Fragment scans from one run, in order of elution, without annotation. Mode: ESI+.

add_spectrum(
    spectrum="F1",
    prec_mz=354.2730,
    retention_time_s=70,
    productMz=[70.070, 74.064, 77.043, 79.057, 81.073, 84.049, 88.044, 91.057, 93.074, 95.090, 102.059, 105.073, 106.053, 107.090, 109.106, 110.062, 114.098, 115.063, 117.077, 120.070, 121.071, 123.122, 127.056, 128.067, 129.066, 130.070, 131.090, 133.109, 141.077, 144.062, 146.077, 151.077, 157.104, 159.087, 160.088, 176.099],
    int=[146, 893, 476, 366, 821, 107, 173, 593, 518, 1000, 860, 477, 398, 264, 323, 134, 106, 171, 345, 890, 298, 131, 132, 109, 129, 151, 276, 175, 193, 128, 171, 106, 163, 404, 215, 141]
)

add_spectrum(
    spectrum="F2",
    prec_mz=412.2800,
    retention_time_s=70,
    productMz=[56.055, 70.068, 74.063, 82.066, 84.081, 91.061, 93.068, 97.081, 105.073, 109.074, 113.031, 118.073, 119.094, 120.086, 121.068, 123.047, 133.037, 133.105, 142.055, 146.074, 161.105, 163.129, 178.130, 200.118, 208.134, 239.092, 241.062, 247.142, 293.215, 311.225, 349.273, 350.277, 351.282, 374.217, 394.273, 412.278],
    int=[101, 146, 114, 103, 92, 109, 167, 152, 411, 92, 121, 89, 95, 186, 84, 112, 133, 100, 384, 126, 345, 98, 133, 135, 190, 114, 109, 115, 104, 376, 87, 1000, 124, 114, 192, 233]
)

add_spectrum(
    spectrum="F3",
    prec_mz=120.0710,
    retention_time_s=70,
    productMz=[65.043, 77.043, 78.046, 91.059, 93.065, 102.052, 103.059, 104.058, 118.070],
    int=[21, 1000, 66, 313, 34, 39, 407, 62, 28]
)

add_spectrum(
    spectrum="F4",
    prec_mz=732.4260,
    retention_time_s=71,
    productMz=[70.069, 84.048, 86.100, 91.057, 101.078, 102.059, 115.091, 116.093, 119.051, 130.054, 136.081, 137.085, 141.108, 181.103, 198.132, 203.108, 226.126, 227.128, 231.106, 235.151, 237.228, 246.131, 247.114, 249.163, 254.258, 260.149, 268.272, 274.126, 302.147, 326.156, 344.173, 376.162, 389.193, 620.333, 661.434, 675.465],
    int=[287, 456, 181, 66, 55, 368, 1000, 64, 101, 71, 947, 87, 120, 70, 80, 101, 567, 102, 78, 81, 63, 69, 108, 174, 69, 64, 54, 54, 69, 73, 75, 63, 91, 60, 100, 70]
)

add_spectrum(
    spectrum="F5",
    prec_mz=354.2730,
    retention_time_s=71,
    productMz=[67.059, 74.064, 75.065, 77.042, 79.057, 81.074, 88.043, 91.058, 93.075, 95.091, 96.084, 97.068, 102.058, 103.060, 105.073, 106.053, 106.079, 107.090, 109.053, 109.103, 110.069, 116.064, 117.075, 119.088, 120.071, 121.068, 121.106, 123.085, 131.092, 132.094, 133.104, 136.074, 151.116, 159.088, 161.145, 336.268],
    int=[169, 627, 192, 312, 360, 614, 314, 728, 464, 875, 116, 106, 1000, 271, 421, 629, 104, 149, 163, 323, 111, 155, 216, 158, 847, 350, 208, 211, 245, 158, 281, 112, 132, 531, 129, 152]
)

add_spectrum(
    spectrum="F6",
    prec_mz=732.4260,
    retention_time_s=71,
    productMz=[70.069, 71.073, 84.049, 86.099, 91.057, 101.076, 102.059, 115.090, 119.055, 136.080, 137.083, 141.110, 153.109, 169.099, 198.131, 203.109, 208.112, 226.125, 227.126, 231.105, 235.148, 241.093, 247.115, 249.172, 254.257, 260.145, 264.138, 278.161, 292.137, 326.156, 343.176, 344.173, 389.191, 390.192, 523.279, 620.317],
    int=[369, 48, 342, 168, 117, 61, 339, 816, 112, 1000, 109, 111, 53, 83, 97, 87, 50, 668, 109, 102, 48, 69, 195, 213, 102, 69, 49, 74, 57, 99, 63, 78, 81, 68, 52, 137]
)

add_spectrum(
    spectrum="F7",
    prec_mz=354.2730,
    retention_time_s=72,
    productMz=[65.042, 74.064, 77.041, 79.060, 81.073, 83.091, 84.048, 88.042, 91.058, 93.074, 95.089, 102.059, 105.074, 106.056, 107.089, 109.107, 111.086, 115.060, 117.074, 119.053, 119.087, 120.070, 121.070, 121.107, 122.068, 129.069, 130.068, 131.090, 132.092, 137.093, 141.080, 145.111, 147.122, 159.087, 161.133, 179.123],
    int=[97, 1000, 109, 121, 465, 167, 233, 130, 564, 312, 810, 653, 187, 194, 178, 208, 75, 121, 116, 72, 118, 573, 279, 286, 71, 114, 211, 173, 86, 86, 113, 73, 87, 499, 124, 83]
)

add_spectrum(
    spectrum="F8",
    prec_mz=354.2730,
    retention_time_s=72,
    productMz=[67.056, 74.064, 75.065, 77.040, 79.057, 81.073, 84.050, 88.048, 91.058, 93.073, 95.090, 102.060, 105.077, 106.055, 107.088, 109.104, 115.058, 116.062, 117.075, 119.060, 119.091, 120.070, 121.070, 122.073, 126.131, 131.091, 133.104, 135.120, 143.079, 145.106, 148.116, 159.085, 160.104, 161.102, 238.187, 290.264],
    int=[198, 1000, 103, 213, 412, 586, 88, 58, 519, 345, 561, 874, 171, 218, 117, 462, 83, 61, 91, 60, 139, 828, 377, 65, 85, 241, 141, 209, 67, 93, 62, 303, 58, 95, 65, 64]
)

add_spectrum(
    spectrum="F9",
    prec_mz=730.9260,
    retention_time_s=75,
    productMz=[70.069, 84.048, 86.100, 91.061, 102.060, 115.090, 119.056, 135.094, 136.080, 141.110, 154.092, 169.101, 181.110, 198.135, 203.108, 209.098, 213.094, 226.127, 227.121, 231.106, 243.116, 246.133, 247.119, 249.166, 254.261, 268.270, 274.126, 297.168, 326.163, 389.189, 468.216, 523.260, 602.294, 620.314, 620.341, 662.430],
    int=[462, 464, 302, 117, 555, 867, 86, 82, 1000, 89, 65, 65, 119, 145, 76, 76, 79, 414, 75, 120, 75, 150, 140, 156, 122, 68, 138, 85, 79, 106, 71, 113, 146, 65, 83, 90]
)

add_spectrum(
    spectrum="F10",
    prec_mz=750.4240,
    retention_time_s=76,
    productMz=[70.069, 84.048, 86.100, 91.059, 102.059, 115.090, 119.056, 136.081, 226.125, 227.129, 249.169, 268.273, 291.149, 319.148, 454.218, 455.216, 496.262, 502.227, 529.260, 534.370, 543.267, 567.304, 568.301, 583.255, 684.308, 730.376, 731.376],
    int=[226, 443, 74, 66, 824, 1000, 58, 360, 181, 46, 76, 194, 79, 49, 242, 65, 114, 50, 47, 42, 62, 254, 90, 48, 70, 160, 87]
)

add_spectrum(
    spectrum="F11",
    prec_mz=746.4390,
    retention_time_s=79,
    productMz=[70.069, 72.085, 84.049, 91.058, 102.059, 115.091, 116.094, 119.056, 124.115, 129.067, 136.081, 137.084, 169.140, 181.104, 183.121, 198.131, 202.090, 203.110, 226.126, 227.126, 231.106, 235.152, 243.119, 246.131, 247.118, 249.167, 254.256, 260.150, 268.272, 274.123, 278.157, 389.194, 509.248, 606.312, 607.316, 675.467],
    int=[305, 49, 335, 58, 334, 1000, 51, 46, 66, 59, 782, 66, 107, 79, 59, 155, 62, 101, 781, 69, 148, 169, 68, 78, 160, 76, 47, 48, 83, 49, 47, 134, 49, 73, 68, 48]
)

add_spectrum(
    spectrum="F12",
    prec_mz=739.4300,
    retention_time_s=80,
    productMz=[70.069, 84.048, 86.101, 91.057, 101.075, 102.060, 115.092, 116.090, 119.055, 136.081, 137.084, 141.108, 181.105, 198.133, 203.109, 226.126, 231.102, 233.135, 246.130, 247.118, 249.167, 260.148, 264.143, 266.124, 268.272, 274.135, 278.158, 302.141, 344.171, 370.305, 389.196, 412.235, 523.270, 620.320, 675.446, 676.460],
    int=[319, 319, 216, 102, 76, 370, 920, 53, 78, 1000, 87, 74, 60, 85, 73, 556, 146, 65, 81, 163, 278, 62, 74, 48, 101, 71, 66, 83, 55, 62, 61, 62, 57, 87, 117, 63]
)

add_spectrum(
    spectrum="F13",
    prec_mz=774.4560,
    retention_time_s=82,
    productMz=[70.069, 84.049, 86.100, 91.057, 101.076, 102.060, 115.091, 119.055, 129.071, 136.081, 137.083, 139.129, 140.112, 141.112, 167.123, 185.135, 186.137, 198.131, 226.126, 233.133, 246.131, 247.118, 249.168, 268.270, 296.168, 344.169, 523.267, 546.399, 564.416, 565.420, 620.318, 649.324, 745.488],
    int=[128, 79, 69, 41, 25, 60, 202, 23, 22, 341, 38, 42, 401, 54, 51, 1000, 84, 39, 209, 44, 29, 48, 43, 31, 101, 22, 24, 35, 68, 27, 29, 27, 33]
)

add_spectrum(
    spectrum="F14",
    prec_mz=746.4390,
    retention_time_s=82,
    productMz=[70.069, 84.049, 86.100, 91.059, 101.077, 102.059, 115.091, 116.096, 119.054, 136.081, 137.083, 155.124, 181.103, 198.131, 202.092, 203.110, 208.114, 226.126, 227.128, 231.107, 235.152, 243.122, 246.132, 247.117, 249.169, 260.147, 268.272, 278.160, 344.170, 370.307, 389.194, 398.303, 412.233, 523.268, 620.323, 675.450],
    int=[337, 372, 146, 65, 64, 362, 1000, 46, 69, 937, 70, 73, 55, 140, 52, 118, 48, 738, 92, 129, 54, 54, 87, 163, 186, 74, 138, 44, 64, 48, 119, 50, 57, 96, 111, 79]
)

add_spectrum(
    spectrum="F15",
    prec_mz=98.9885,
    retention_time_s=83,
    productMz=[62.968, 77.044, 80.977],
    int=[438, 56, 1000]
)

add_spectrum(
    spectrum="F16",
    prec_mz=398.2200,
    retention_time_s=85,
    productMz=[91.057, 97.081, 109.079, 115.060, 117.063, 118.069, 119.071, 132.085, 142.070, 143.076, 144.086, 145.091, 146.065, 147.068, 165.146, 170.067, 188.076, 211.152, 212.153, 251.147, 269.157],
    int=[29, 224, 47, 33, 22, 282, 29, 21, 27, 41, 78, 22, 357, 22, 22, 29, 80, 1000, 110, 23, 25]
)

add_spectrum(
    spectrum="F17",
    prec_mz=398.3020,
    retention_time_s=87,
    productMz=[84.050, 84.086, 91.054, 91.064, 93.075, 95.090, 96.087, 97.080, 102.061, 105.075, 109.084, 110.076, 117.070, 118.072, 135.091, 143.079, 144.083, 145.096, 146.066, 154.086, 155.077, 157.059, 169.081, 182.015, 188.083, 208.118, 211.153, 212.157, 213.159, 215.153, 238.927, 240.151, 269.147, 327.159, 354.330, 382.147],
    int=[58, 92, 87, 41, 101, 64, 31, 368, 44, 42, 208, 40, 161, 283, 62, 48, 130, 79, 469, 34, 45, 39, 101, 35, 77, 45, 1000, 137, 32, 31, 94, 38, 72, 36, 46, 33]
)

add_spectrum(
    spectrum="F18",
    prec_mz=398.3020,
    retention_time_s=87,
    productMz=[84.049, 84.084, 91.061, 97.081, 102.058, 111.048, 118.070, 119.067, 121.062, 130.070, 132.108, 135.083, 136.075, 137.073, 142.985, 143.078, 144.043, 144.054, 144.084, 144.095, 146.064, 147.068, 153.069, 153.140, 165.144, 169.014, 169.085, 179.123, 188.074, 205.046, 211.153, 212.151, 232.076, 242.105, 251.148, 286.832],
    int=[54, 117, 52, 155, 70, 40, 409, 56, 60, 51, 59, 100, 67, 65, 46, 79, 49, 45, 173, 39, 419, 93, 48, 93, 70, 38, 89, 40, 50, 55, 1000, 79, 38, 105, 71, 63]
)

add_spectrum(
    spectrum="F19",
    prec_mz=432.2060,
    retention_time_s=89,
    productMz=[91.059, 97.080, 103.059, 107.053, 115.057, 118.070, 119.073, 131.054, 142.068, 143.077, 144.087, 146.065, 147.069, 155.084, 170.067, 188.078, 199.128, 245.136, 246.138, 285.127, 303.143],
    int=[21, 315, 125, 55, 26, 296, 34, 54, 26, 22, 113, 484, 34, 21, 45, 73, 30, 1000, 147, 37, 24]
)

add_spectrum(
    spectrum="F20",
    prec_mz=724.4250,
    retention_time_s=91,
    productMz=[70.069, 84.048, 86.101, 91.058, 101.075, 102.059, 115.091, 116.094, 119.051, 136.081, 137.084, 141.107, 169.104, 181.103, 198.132, 203.110, 208.110, 226.126, 231.105, 241.090, 246.130, 247.117, 249.168, 250.173, 260.148, 278.164, 326.160, 344.175, 368.285, 389.195, 447.195, 522.288, 523.260, 620.324, 645.434, 646.435],
    int=[302, 289, 182, 68, 76, 314, 716, 44, 66, 1000, 59, 111, 40, 56, 62, 60, 49, 392, 96, 51, 71, 154, 181, 43, 54, 64, 57, 73, 52, 74, 43, 48, 91, 68, 182, 41]
)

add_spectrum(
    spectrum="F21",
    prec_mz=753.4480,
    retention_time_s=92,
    productMz=[70.069, 72.084, 84.048, 84.086, 86.100, 91.057, 101.073, 102.059, 115.091, 129.107, 136.080, 137.082, 140.079, 169.140, 198.129, 202.090, 203.110, 226.126, 227.126, 231.107, 243.118, 244.133, 246.130, 247.116, 249.168, 264.145, 268.270, 278.160, 344.168, 389.194, 412.235, 523.273, 620.320, 621.329, 675.444, 676.456],
    int=[346, 63, 415, 92, 247, 104, 124, 389, 1000, 169, 903, 88, 62, 94, 268, 121, 112, 990, 103, 176, 90, 64, 98, 214, 331, 173, 207, 67, 65, 236, 67, 72, 194, 71, 105, 91]
)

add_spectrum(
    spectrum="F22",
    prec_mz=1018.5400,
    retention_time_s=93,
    productMz=[136.080, 198.228, 199.079, 199.231, 202.088, 233.096, 250.126, 254.258, 257.267, 258.252, 275.114, 278.123, 286.111, 299.277, 314.115, 323.279, 330.112, 333.124, 341.288, 350.291, 354.287, 355.283, 392.304, 393.290, 401.139, 410.314, 458.168, 461.323, 506.347, 507.338, 608.372, 965.488, 982.508, 984.500, 1000.535, 1001.506],
    int=[517, 1000, 115, 115, 83, 138, 86, 77, 103, 81, 113, 135, 174, 176, 89, 126, 102, 88, 221, 142, 112, 89, 145, 150, 117, 205, 79, 96, 189, 163, 80, 135, 108, 77, 78, 142]
)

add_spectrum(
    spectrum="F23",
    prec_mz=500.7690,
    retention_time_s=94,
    productMz=[80.058, 81.074, 84.048, 87.057, 91.058, 92.059, 97.075, 97.103, 99.053, 100.045, 107.055, 109.107, 116.073, 120.054, 126.060, 136.082, 146.064, 147.050, 149.084, 151.056, 153.074, 174.087, 181.070, 184.213, 198.226, 199.074, 200.074, 224.241, 228.926, 236.242, 249.060, 261.093, 266.940, 317.158, 318.142, 347.133],
    int=[118, 106, 177, 127, 516, 91, 161, 106, 91, 100, 294, 129, 109, 204, 192, 1000, 172, 109, 136, 111, 161, 167, 106, 190, 461, 283, 111, 183, 170, 93, 147, 174, 100, 95, 113, 170]
)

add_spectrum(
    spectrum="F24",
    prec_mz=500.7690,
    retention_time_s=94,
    productMz=[74.066, 81.077, 84.046, 85.042, 91.058, 107.053, 107.092, 119.054, 124.047, 130.075, 136.082, 139.053, 143.089, 145.104, 150.027, 153.073, 160.079, 171.081, 172.068, 175.060, 183.094, 184.201, 188.073, 189.092, 198.227, 199.232, 202.087, 224.246, 225.249, 227.077, 240.101, 275.121, 314.095, 320.132, 372.730, 445.148],
    int=[73, 83, 132, 78, 171, 250, 112, 122, 142, 86, 1000, 161, 86, 89, 143, 122, 75, 174, 75, 85, 72, 85, 151, 76, 944, 121, 72, 75, 106, 72, 81, 86, 108, 83, 108, 96]
)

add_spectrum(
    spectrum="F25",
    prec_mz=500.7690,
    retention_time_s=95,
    productMz=[82.076, 91.060, 95.088, 97.108, 99.062, 107.050, 109.047, 116.070, 119.054, 126.057, 127.051, 129.073, 136.082, 137.086, 139.049, 140.041, 143.090, 146.063, 146.075, 147.046, 148.051, 154.054, 158.057, 198.230, 210.224, 224.235, 226.083, 233.092, 234.174, 245.115, 261.099, 265.199, 288.108, 331.100, 336.100, 354.292],
    int=[115, 165, 119, 119, 175, 187, 156, 244, 321, 165, 137, 127, 1000, 102, 194, 154, 112, 96, 106, 254, 135, 106, 131, 635, 133, 137, 110, 154, 102, 112, 137, 106, 100, 115, 125, 129]
)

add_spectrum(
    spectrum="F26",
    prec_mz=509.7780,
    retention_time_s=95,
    productMz=[84.048, 85.031, 91.058, 93.072, 97.044, 98.062, 102.061, 107.055, 116.076, 119.053, 125.075, 129.069, 136.080, 137.091, 139.053, 146.066, 147.050, 157.068, 167.051, 170.161, 171.083, 171.162, 184.212, 185.060, 188.070, 198.155, 198.227, 199.078, 205.101, 210.155, 216.074, 233.098, 254.132, 275.109, 278.090, 338.116],
    int=[173, 89, 524, 111, 78, 134, 97, 198, 77, 163, 131, 99, 1000, 71, 111, 206, 158, 100, 88, 198, 97, 65, 366, 81, 212, 182, 760, 208, 97, 102, 72, 157, 78, 71, 117, 74]
)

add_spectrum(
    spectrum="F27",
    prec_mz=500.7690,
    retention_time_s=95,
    productMz=[70.034, 84.088, 87.060, 91.059, 97.081, 107.057, 119.057, 120.055, 120.084, 122.016, 122.064, 125.073, 126.060, 130.052, 135.053, 136.079, 140.038, 146.067, 149.027, 156.077, 158.109, 163.091, 171.083, 188.065, 188.080, 193.066, 198.232, 206.202, 219.087, 220.177, 221.060, 224.240, 241.239, 268.094, 341.278, 392.162],
    int=[106, 159, 146, 288, 131, 150, 148, 134, 198, 280, 125, 288, 129, 123, 148, 1000, 111, 129, 169, 131, 109, 203, 104, 221, 215, 463, 547, 159, 111, 109, 109, 209, 125, 173, 255, 117]
)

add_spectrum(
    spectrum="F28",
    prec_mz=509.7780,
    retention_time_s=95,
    productMz=[84.049, 85.046, 87.062, 91.058, 97.105, 98.062, 102.059, 107.053, 111.059, 111.121, 116.075, 119.054, 121.069, 126.067, 129.074, 136.080, 137.083, 146.064, 147.053, 153.071, 170.160, 171.079, 184.214, 185.064, 185.214, 188.081, 198.159, 198.229, 199.232, 209.169, 233.097, 261.121, 275.105, 286.111, 300.050, 330.119],
    int=[236, 67, 99, 221, 62, 71, 67, 174, 83, 59, 99, 128, 63, 76, 58, 1000, 90, 58, 62, 89, 282, 70, 200, 81, 51, 66, 68, 655, 71, 76, 88, 63, 75, 56, 59, 65]
)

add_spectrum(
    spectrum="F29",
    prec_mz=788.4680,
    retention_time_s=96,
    productMz=[70.069, 84.049, 86.100, 91.059, 102.060, 115.092, 136.081, 139.124, 140.112, 167.121, 185.135, 186.138, 198.130, 202.094, 226.126, 227.131, 233.136, 246.134, 247.114, 249.169, 268.274, 278.160, 296.173, 338.182, 389.194, 546.408, 564.414, 565.424, 620.325, 745.484],
    int=[121, 81, 74, 29, 53, 199, 239, 25, 402, 30, 1000, 81, 78, 34, 268, 23, 29, 44, 70, 48, 36, 23, 47, 29, 23, 27, 79, 30, 46, 44]
)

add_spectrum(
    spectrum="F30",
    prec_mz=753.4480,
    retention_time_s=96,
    productMz=[70.070, 84.048, 84.085, 86.100, 91.058, 101.074, 102.059, 115.090, 116.091, 124.120, 136.081, 140.075, 147.048, 169.139, 171.119, 198.131, 201.129, 202.089, 203.108, 209.099, 226.125, 227.125, 231.102, 243.118, 246.130, 247.119, 249.169, 264.144, 268.273, 330.172, 367.191, 389.197, 394.171, 412.227, 620.331, 621.330],
    int=[389, 485, 79, 225, 128, 76, 466, 1000, 58, 63, 826, 92, 63, 69, 58, 253, 58, 73, 109, 57, 743, 57, 76, 57, 111, 192, 262, 87, 154, 77, 84, 107, 90, 132, 162, 71]
)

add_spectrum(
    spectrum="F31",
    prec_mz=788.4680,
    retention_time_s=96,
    productMz=[70.070, 84.049, 86.101, 91.057, 101.074, 102.061, 115.091, 119.055, 136.081, 137.087, 140.112, 141.114, 167.124, 185.134, 186.137, 198.129, 226.127, 227.131, 233.138, 246.132, 247.116, 249.169, 264.140, 268.273, 296.168, 344.171, 389.198, 564.411, 565.420, 620.329, 662.312],
    int=[153, 59, 53, 24, 22, 46, 319, 34, 319, 25, 464, 72, 37, 1000, 63, 101, 311, 62, 28, 42, 70, 37, 34, 67, 70, 38, 68, 95, 26, 27, 21]
)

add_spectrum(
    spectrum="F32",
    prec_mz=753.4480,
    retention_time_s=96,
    productMz=[70.069, 72.083, 84.048, 86.101, 91.059, 102.059, 103.059, 115.092, 130.052, 136.081, 169.138, 170.049, 181.105, 198.130, 202.094, 203.111, 226.125, 227.123, 231.103, 247.115, 249.170, 250.172, 260.150, 264.143, 268.270, 274.130, 326.159, 343.157, 370.306, 389.195, 412.239, 460.248, 523.286, 620.317, 647.326, 675.451],
    int=[501, 91, 526, 183, 118, 393, 94, 1000, 100, 1000, 94, 77, 76, 96, 90, 186, 731, 117, 173, 165, 235, 90, 106, 121, 210, 84, 89, 85, 90, 97, 128, 77, 145, 129, 81, 102]
)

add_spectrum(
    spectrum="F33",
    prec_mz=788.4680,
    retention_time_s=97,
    productMz=[70.070, 84.048, 86.101, 101.074, 102.060, 115.091, 136.081, 137.084, 139.127, 140.112, 167.125, 185.135, 186.141, 198.129, 199.129, 202.094, 219.125, 226.126, 233.135, 247.114, 249.167, 251.244, 264.144, 268.273, 296.169, 297.165, 378.186, 389.187, 523.268, 546.402, 564.413, 565.413, 602.309, 620.327, 732.358, 745.501],
    int=[131, 61, 77, 29, 72, 218, 211, 24, 46, 412, 48, 1000, 54, 75, 23, 23, 25, 349, 32, 45, 74, 22, 39, 38, 93, 30, 22, 35, 38, 22, 76, 39, 22, 47, 25, 29]
)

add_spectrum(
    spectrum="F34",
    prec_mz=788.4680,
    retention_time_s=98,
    productMz=[70.069, 72.084, 84.050, 85.055, 86.101, 91.057, 102.060, 115.091, 116.093, 136.081, 139.128, 140.113, 141.116, 167.124, 185.134, 186.138, 198.130, 202.094, 209.101, 226.126, 227.127, 233.136, 246.133, 247.114, 249.170, 251.244, 268.272, 269.140, 277.165, 296.172, 344.169, 389.190, 523.270, 546.404, 564.419, 620.322],
    int=[231, 24, 73, 24, 99, 39, 100, 270, 30, 306, 54, 452, 44, 57, 1000, 55, 98, 43, 27, 266, 38, 25, 38, 69, 55, 28, 51, 26, 24, 128, 41, 27, 41, 39, 111, 46]
)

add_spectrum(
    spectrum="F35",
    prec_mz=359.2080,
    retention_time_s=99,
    productMz=[77.043, 79.058, 95.065, 97.080, 98.082, 103.058, 107.053, 109.080, 110.087, 121.070, 123.096, 131.054, 153.071, 165.144, 194.077, 197.113, 199.129, 211.151, 212.153, 245.136, 246.139, 313.201, 359.206],
    int=[61, 108, 27, 697, 36, 575, 169, 149, 49, 20, 43, 95, 111, 48, 32, 28, 57, 1000, 134, 234, 42, 29, 770]
)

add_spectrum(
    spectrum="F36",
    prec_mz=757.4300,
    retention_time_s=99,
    productMz=[70.069, 84.049, 102.059, 103.047, 115.091, 116.094, 119.055, 136.082, 140.111, 162.094, 185.134, 226.108, 226.123, 233.135, 249.166, 282.287, 291.153, 319.147, 430.323, 454.223, 484.241, 502.251, 529.268, 543.267, 548.372, 551.336, 567.300, 568.304, 730.370],
    int=[283, 515, 710, 68, 1000, 104, 107, 654, 403, 76, 265, 93, 432, 76, 69, 195, 141, 68, 68, 240, 73, 83, 94, 115, 84, 68, 227, 128, 134]
)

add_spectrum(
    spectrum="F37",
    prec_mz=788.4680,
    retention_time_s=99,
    productMz=[70.068, 72.086, 84.048, 86.100, 101.075, 102.058, 115.091, 136.081, 137.089, 140.112, 141.116, 181.100, 185.135, 186.136, 191.087, 198.131, 202.091, 209.094, 210.094, 226.125, 227.132, 233.138, 246.128, 247.115, 249.110, 249.164, 268.274, 296.173, 564.412, 565.417, 582.396, 582.448, 604.302, 620.315, 682.010, 775.425],
    int=[181, 29, 81, 48, 23, 40, 178, 230, 24, 471, 34, 26, 1000, 65, 30, 88, 42, 24, 23, 316, 38, 45, 41, 101, 22, 49, 74, 75, 59, 40, 26, 27, 24, 70, 23, 25]
)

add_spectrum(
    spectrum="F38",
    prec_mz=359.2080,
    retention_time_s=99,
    productMz=[77.042, 79.058, 95.065, 97.080, 98.083, 103.058, 104.061, 107.054, 109.080, 110.086, 123.095, 125.076, 131.054, 153.071, 154.078, 165.144, 168.095, 194.076, 197.115, 199.130, 211.151, 212.084, 212.154, 245.136, 246.139, 313.201, 359.207],
    int=[56, 125, 33, 680, 27, 581, 48, 158, 111, 54, 27, 25, 94, 99, 33, 34, 22, 30, 21, 34, 1000, 22, 125, 244, 26, 34, 822]
)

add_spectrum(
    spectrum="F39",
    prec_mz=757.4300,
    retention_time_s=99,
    productMz=[70.069, 84.049, 86.101, 102.059, 115.091, 116.093, 119.055, 121.063, 135.124, 136.081, 181.101, 185.137, 208.118, 226.127, 247.113, 249.170, 260.151, 282.285, 291.148, 383.180, 390.189, 454.216, 455.216, 487.066, 502.244, 511.215, 522.268, 534.408, 546.258, 548.371, 567.306, 568.302, 648.278, 659.321, 730.356, 731.391],
    int=[235, 771, 87, 892, 1000, 124, 74, 121, 84, 766, 83, 552, 71, 387, 82, 117, 97, 217, 116, 84, 71, 238, 79, 66, 96, 66, 95, 101, 148, 92, 287, 185, 103, 84, 125, 81]
)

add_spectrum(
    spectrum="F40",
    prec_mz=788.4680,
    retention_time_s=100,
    productMz=[70.068, 84.050, 86.101, 102.059, 115.091, 136.081, 139.138, 140.112, 167.124, 185.134, 186.138, 198.131, 203.107, 226.127, 227.127, 246.135, 247.115, 268.272, 284.167, 296.173, 320.174, 338.183, 345.154, 346.220, 346.683, 370.302, 389.196, 390.196, 475.771, 510.278, 546.399, 564.411, 565.419, 604.340, 650.394, 703.384],
    int=[148, 104, 145, 53, 348, 263, 41, 418, 32, 1000, 81, 67, 39, 363, 48, 48, 57, 52, 32, 110, 50, 55, 33, 36, 33, 32, 57, 41, 31, 32, 32, 103, 50, 59, 30, 45]
)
